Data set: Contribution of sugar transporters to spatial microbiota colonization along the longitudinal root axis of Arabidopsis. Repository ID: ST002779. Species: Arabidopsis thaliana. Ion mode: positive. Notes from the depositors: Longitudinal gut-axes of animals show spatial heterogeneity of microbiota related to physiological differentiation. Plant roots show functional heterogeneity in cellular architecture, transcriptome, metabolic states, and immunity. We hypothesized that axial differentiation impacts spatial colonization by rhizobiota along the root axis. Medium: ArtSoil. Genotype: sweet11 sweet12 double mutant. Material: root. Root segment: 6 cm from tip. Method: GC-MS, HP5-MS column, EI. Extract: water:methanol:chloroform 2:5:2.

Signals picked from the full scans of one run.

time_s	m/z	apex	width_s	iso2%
1422	341.0	1.0e4	3	-
1435	143.1	8.5e3	2	-
1435	71.1	8.3e3	3	-
1435	93.1	8.3e3	2	-
1435	91.0	8.0e3	2	-
1435	173.1	7.5e3	2	-
1435	129.1	4.6e4	2	-
1435	381.4	1.8e4	2	10
1435	121.1	1.6e4	2	-
1435	145.1	1.6e4	2	-
1435	95.1	1.5e4	2	-
1435	255.1	1.5e4	2	13
1435	119.1	1.4e4	2	-
1435	107.1	1.4e4	2	-
1435	131.0	1.3e4	3	-
1435	356.3	1.3e4	2	-
1435	81.1	1.2e4	2	-
1435	105.1	1.2e4	2	-
1435	135.1	1.2e4	3	-
1435	159.1	1.1e4	2	-
1435	161.1	1.1e4	2	-
1435	109.1	1.0e4	2	-
1435	163.1	9.4e3	2	-
1435	275.2	9.2e3	2	8
1435	160.1	9.1e3	2	-
1435	130.0	8.6e3	2	-
1435	85.1	8.3e3	2	-
1435	120.1	8.0e3	2	-
1435	213.1	7.4e3	2	-
1436	396.4	4.5e4	2	9
1436	357.4	4.4e4	2	4
1436	486.5	1.9e4	2	13
1436	133.1	1.7e4	3	-
1462	221.1	9.3e3	10	-
1480	221.1	2.1e4	3	16
1481	355.1	1.9e4	3	26
1481	429.1	1.3e4	3	-
1550	355.1	1.5e4	4	25
1550	221.1	1.8e4	4	-
1551	429.1	9.5e3	4	-
